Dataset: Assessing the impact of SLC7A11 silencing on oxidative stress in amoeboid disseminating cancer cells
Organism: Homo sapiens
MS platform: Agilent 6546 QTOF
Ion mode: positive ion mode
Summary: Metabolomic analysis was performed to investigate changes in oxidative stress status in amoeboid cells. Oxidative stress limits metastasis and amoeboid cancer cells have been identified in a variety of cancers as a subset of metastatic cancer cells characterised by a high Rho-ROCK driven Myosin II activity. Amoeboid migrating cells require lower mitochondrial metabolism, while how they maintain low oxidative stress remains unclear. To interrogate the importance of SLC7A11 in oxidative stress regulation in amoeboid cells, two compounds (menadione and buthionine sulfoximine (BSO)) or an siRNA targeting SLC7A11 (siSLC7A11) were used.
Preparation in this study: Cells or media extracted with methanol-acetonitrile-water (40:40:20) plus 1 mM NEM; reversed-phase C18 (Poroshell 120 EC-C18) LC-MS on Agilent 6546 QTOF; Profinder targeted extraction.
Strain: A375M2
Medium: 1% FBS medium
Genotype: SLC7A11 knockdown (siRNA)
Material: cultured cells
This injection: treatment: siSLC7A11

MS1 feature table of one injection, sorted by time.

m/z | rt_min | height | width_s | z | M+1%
572.851 | 6.98 | 3.8e3 | 29 | - | -
514.029 | 6.99 | 4.0e3 | 8 | - | -
314.180 | 6.99 | 3.8e3 | 6 | - | -
257.055 | 7.01 | 7.4e3 | 8 | - | -
144.065 | 7.01 | 5.6e3 | 9 | - | -
198.086 | 7.01 | 5.5e3 | 6 | - | -
112.111 | 7.01 | 4.3e3 | 18 | - | -
138.065 | 7.01 | 3.8e3 | 11 | - | -
254.185 | 7.03 | 1.4e4 | 6 | - | -
196.916 | 7.03 | 9.8e3 | 8 | - | -
176.065 | 7.03 | 6.4e3 | 8 | - | -
236.909 | 7.03 | 4.5e3 | 13 | - | -
190.106 | 7.03 | 4.0e3 | 8 | - | -
355.232 | 7.04 | 8.3e3 | 6 | - | -
193.096 | 7.04 | 7.3e3 | 8 | - | -
303.105 | 7.06 | 1.6e4 | 6 | - | -
152.056 | 7.06 | 7.3e3 | 14 | - | -
212.110 | 7.06 | 7.0e3 | 8 | - | -
339.201 | 7.06 | 4.5e3 | 6 | - | -
162.065 | 7.08 | 1.6e4 | 6 | - | -
164.081 | 7.08 | 4.4e3 | 6 | - | -
321.871 | 7.08 | 4.2e3 | 22 | - | -
211.117 | 7.08 | 4.1e3 | 6 | - | -
120.055 | 7.08 | 4.1e3 | 5 | - | -
279.094 | 7.09 | 1.9e4 | 8 | - | -
298.096 | 7.09 | 1.1e4 | 6 | - | -
252.169 | 7.09 | 9.1e3 | 4 | - | -
250.092 | 7.09 | 7.4e3 | 7 | - | -
237.132 | 7.09 | 5.3e3 | 7 | - | -
136.070 | 7.09 | 5.0e3 | 5 | - | -
152.081 | 7.09 | 5.0e3 | 4 | - | -
654.769 | 7.09 | 4.4e3 | 25 | - | -
194.117 | 7.11 | 9.2e3 | 6 | - | -
435.207 | 7.11 | 7.8e3 | 6 | - | -
135.043 | 7.11 | 4.9e3 | 5 | - | -
414.851 | 7.11 | 3.9e3 | 16 | - | -
670.735 | 7.11 | 3.9e3 | 20 | - | -
129.138 | 7.13 | 5.3e3 | 12 | - | -
311.152 | 7.14 | 9.6e3 | 5 | - | -
559.921 | 7.14 | 4.3e3 | 6 | - | -
280.089 | 7.14 | 3.9e3 | 6 | - | -
176.065 | 7.16 | 1.3e4 | 8 | - | -
155.081 | 7.16 | 9.3e3 | 15 | - | -
389.975 | 7.16 | 8.0e3 | 8 | - | -
330.033 | 7.16 | 7.9e3 | 6 | - | -
144.064 | 7.16 | 6.9e3 | 8 | - | -
301.142 | 7.16 | 4.9e3 | 5 | - | -
565.936 | 7.16 | 4.7e3 | 8 | - | -
258.108 | 7.16 | 4.4e3 | 6 | - | -
450.818 | 7.16 | 3.8e3 | 5 | - | -
367.993 | 7.18 | 1.8e4 | 7 | - | -
154.083 | 7.18 | 1.1e4 | 5 | 1 | 20
216.053 | 7.18 | 8.7e3 | 7 | - | -
383.959 | 7.18 | 6.6e3 | 8 | - | -
352.015 | 7.18 | 5.3e3 | 6 | - | -
543.954 | 7.18 | 5.2e3 | 6 | - | -
170.048 | 7.18 | 4.7e3 | 7 | - | -
499.087 | 7.18 | 4.4e3 | 6 | - | -
521.972 | 7.18 | 4.1e3 | 6 | - | -
462.842 | 7.18 | 4.0e3 | 23 | - | -
396.886 | 7.19 | 8.4e3 | 31 | - | -
200.075 | 7.19 | 4.7e3 | 11 | - | -
316.113 | 7.23 | 6.6e3 | 6 | - | -
182.056 | 7.23 | 5.3e3 | 6 | - | -
281.073 | 7.23 | 5.1e3 | 8 | - | -
266.111 | 7.23 | 5.0e3 | 19 | - | -
338.095 | 7.23 | 4.0e3 | 6 | - | -
190.106 | 7.23 | 3.9e3 | 7 | - | -
780.752 | 7.23 | 3.8e3 | 41 | - | -
328.196 | 7.24 | 1.8e4 | 7 | 1 | 20
311.152 | 7.24 | 9.7e3 | 6 | 1 | 23
239.101 | 7.24 | 9.1e3 | 9 | - | -
199.070 | 7.24 | 7.2e3 | 7 | - | -
213.086 | 7.24 | 6.3e3 | 8 | - | -
259.092 | 7.24 | 5.7e3 | 6 | - | -
195.075 | 7.24 | 5.5e3 | 7 | - | -
313.222 | 7.24 | 4.4e3 | 4 | - | -
153.065 | 7.24 | 4.2e3 | 11 | - | -
249.133 | 7.26 | 1.8e4 | 6 | 1 | 13
197.127 | 7.26 | 9.7e3 | 6 | - | -
401.211 | 7.26 | 5.6e3 | 5 | - | -
172.096 | 7.28 | 6.7e3 | 8 | - | -
340.946 | 7.28 | 4.3e3 | 8 | - | -
202.179 | 7.28 | 3.9e3 | 43 | - | -
318.964 | 7.29 | 1.2e4 | 8 | - | -
173.078 | 7.31 | 6.3e3 | 6 | - | -
289.077 | 7.33 | 9.6e3 | 6 | 1 | 14
233.890 | 7.33 | 6.7e3 | 23 | - | -
557.093 | 7.33 | 6.3e3 | 7 | - | -
481.003 | 7.33 | 5.1e3 | 10 | - | -
320.850 | 7.33 | 4.1e3 | 22 | - | -
672.928 | 7.33 | 4.0e3 | 5 | - | -
459.022 | 7.34 | 1.3e4 | 7 | 1 | 23
183.112 | 7.34 | 1.3e4 | 6 | - | -
157.096 | 7.34 | 6.6e3 | 13 | - | -
396.892 | 7.34 | 6.4e3 | 15 | - | -
159.064 | 7.34 | 6.2e3 | 5 | - | -
634.984 | 7.34 | 6.1e3 | 6 | - | -
764.793 | 7.34 | 4.2e3 | 21 | - | -
496.968 | 7.34 | 4.2e3 | 9 | - | -
239.032 | 7.34 | 4.1e3 | 6 | - | -
269.109 | 7.36 | 6.0e3 | 9 | - | -
460.983 | 7.38 | 1.4e4 | 6 | - | -
285.020 | 7.38 | 9.7e3 | 6 | - | -
291.037 | 7.38 | 8.8e3 | 8 | - | -
299.119 | 7.38 | 6.1e3 | 6 | - | -
198.961 | 7.38 | 5.2e3 | 39 | - | -
186.057 | 7.38 | 5.1e3 | 6 | - | -
167.117 | 7.38 | 4.2e3 | 7 | - | -
498.929 | 7.38 | 3.8e3 | 4 | - | -
455.026 | 7.39 | 1.5e4 | 6 | - | -
317.070 | 7.39 | 1.2e4 | 6 | - | -
127.061 | 7.39 | 8.4e3 | 8 | - | -
143.081 | 7.39 | 8.1e3 | 9 | - | -
508.995 | 7.39 | 6.9e3 | 5 | - | -
197.988 | 7.39 | 6.4e3 | 6 | - | -
262.163 | 7.39 | 5.7e3 | 6 | - | -
493.032 | 7.39 | 5.2e3 | 6 | - | -
530.981 | 7.39 | 4.0e3 | 9 | - | -
572.861 | 7.39 | 3.9e3 | 37 | - | -
142.086 | 7.41 | 1.8e4 | 7 | 1 | 11
279.071 | 7.41 | 1.5e4 | 7 | - | -
110.059 | 7.41 | 1.4e4 | 7 | - | -
311.054 | 7.41 | 1.4e4 | 6 | - | -
109.004 | 7.41 | 1.3e4 | 7 | - | -
169.133 | 7.41 | 1.3e4 | 5 | - | -
153.101 | 7.41 | 1.1e4 | 7 | - | -
662.978 | 7.41 | 9.9e3 | 6 | - | -
182.057 | 7.41 | 8.9e3 | 6 | - | -
477.008 | 7.41 | 8.4e3 | 7 | - | -
396.893 | 7.41 | 7.4e3 | 45 | - | -
509.002 | 7.41 | 7.2e3 | 7 | - | -
186.075 | 7.41 | 6.2e3 | 6 | - | -
630.989 | 7.41 | 6.0e3 | 6 | - | -
471.040 | 7.41 | 5.1e3 | 6 | - | -
122.059 | 7.41 | 4.9e3 | 5 | - | -
461.041 | 7.41 | 4.1e3 | 5 | - | -
583.153 | 7.41 | 4.0e3 | 4 | - | -
535.197 | 7.41 | 4.0e3 | 4 | - | -
138.052 | 7.41 | 4.0e3 | 8 | - | -
652.970 | 7.41 | 3.9e3 | 6 | - | -
684.957 | 7.43 | 4.7e3 | 6 | - | -
515.014 | 7.43 | 3.9e3 | 6 | - | -
320.126 | 7.44 | 6.7e3 | 7 | - | -
342.107 | 7.44 | 4.9e3 | 5 | - | -
256.113 | 7.44 | 4.0e3 | 22 | - | -
442.239 | 7.44 | 3.9e3 | 5 | - | -
780.754 | 7.46 | 3.9e3 | 24 | - | -
239.966 | 7.49 | 1.3e4 | 198 | - | -
109.942 | 7.49 | 9.7e3 | 44 | - | -
215.920 | 7.49 | 5.0e3 | 94 | - | -
420.855 | 7.49 | 4.0e3 | 115 | - | -
160.075 | 7.51 | 7.7e3 | 8 | - | -
199.143 | 7.51 | 4.7e3 | 4 | - | -
818.703 | 7.51 | 4.4e3 | 7 | - | -
182.057 | 7.53 | 9.7e3 | 7 | - | -
231.133 | 7.53 | 3.9e3 | 5 | - | -
127.061 | 7.54 | 1.2e4 | 6 | - | -
206.047 | 7.54 | 5.9e3 | 6 | - | -
498.931 | 7.54 | 5.2e3 | 6 | - | -
144.065 | 7.54 | 4.3e3 | 7 | - | -
154.085 | 7.54 | 3.9e3 | 6 | - | -
460.983 | 7.56 | 1.5e4 | 6 | 1 | 15
291.037 | 7.56 | 1.2e4 | 6 | - | -
285.020 | 7.56 | 9.1e3 | 6 | - | -
330.128 | 7.56 | 8.7e3 | 6 | - | -
186.057 | 7.56 | 8.1e3 | 4 | - | -
482.964 | 7.56 | 7.5e3 | 9 | - | -
197.989 | 7.56 | 7.0e3 | 6 | - | -
636.946 | 7.56 | 5.9e3 | 5 | - | -
352.109 | 7.56 | 5.4e3 | 4 | - | -
233.098 | 7.56 | 4.1e3 | 9 | - | -
658.922 | 7.56 | 3.9e3 | 4 | - | -
160.042 | 7.56 | 3.8e3 | 4 | - | -
122.096 | 7.58 | 1.9e4 | 10 | 1 | 12
487.016 | 7.58 | 1.7e4 | 6 | 1 | 16
130.049 | 7.58 | 1.7e4 | 5 | - | -
110.059 | 7.58 | 1.5e4 | 6 | - | -
311.054 | 7.58 | 1.1e4 | 6 | - | -
317.070 | 7.58 | 1.1e4 | 5 | - | -
155.080 | 7.58 | 1.1e4 | 5 | - | -
200.138 | 7.58 | 1.1e4 | 5 | - | -
143.081 | 7.58 | 8.3e3 | 6 | - | -
662.978 | 7.58 | 8.1e3 | 6 | - | -
508.997 | 7.58 | 7.6e3 | 6 | - | -
243.132 | 7.58 | 7.5e3 | 6 | - | -
254.186 | 7.58 | 6.8e3 | 4 | - | -
322.135 | 7.58 | 6.2e3 | 4 | - | -
524.964 | 7.58 | 6.0e3 | 6 | - | -
325.185 | 7.58 | 5.6e3 | 5 | - | -
155.117 | 7.58 | 5.6e3 | 4 | - | -
183.112 | 7.58 | 5.6e3 | 8 | - | -
277.078 | 7.58 | 5.4e3 | 8 | - | -
124.075 | 7.58 | 5.3e3 | 6 | - | -
271.211 | 7.58 | 4.2e3 | 8 | - | -
700.923 | 7.58 | 4.1e3 | 5 | - | -
225.122 | 7.59 | 5.4e3 | 4 | - | -
146.972 | 7.63 | 1.3e4 | 14 | - | -
802.733 | 7.63 | 4.8e3 | 42 | - | -
182.926 | 7.63 | 4.5e3 | 49 | - | -
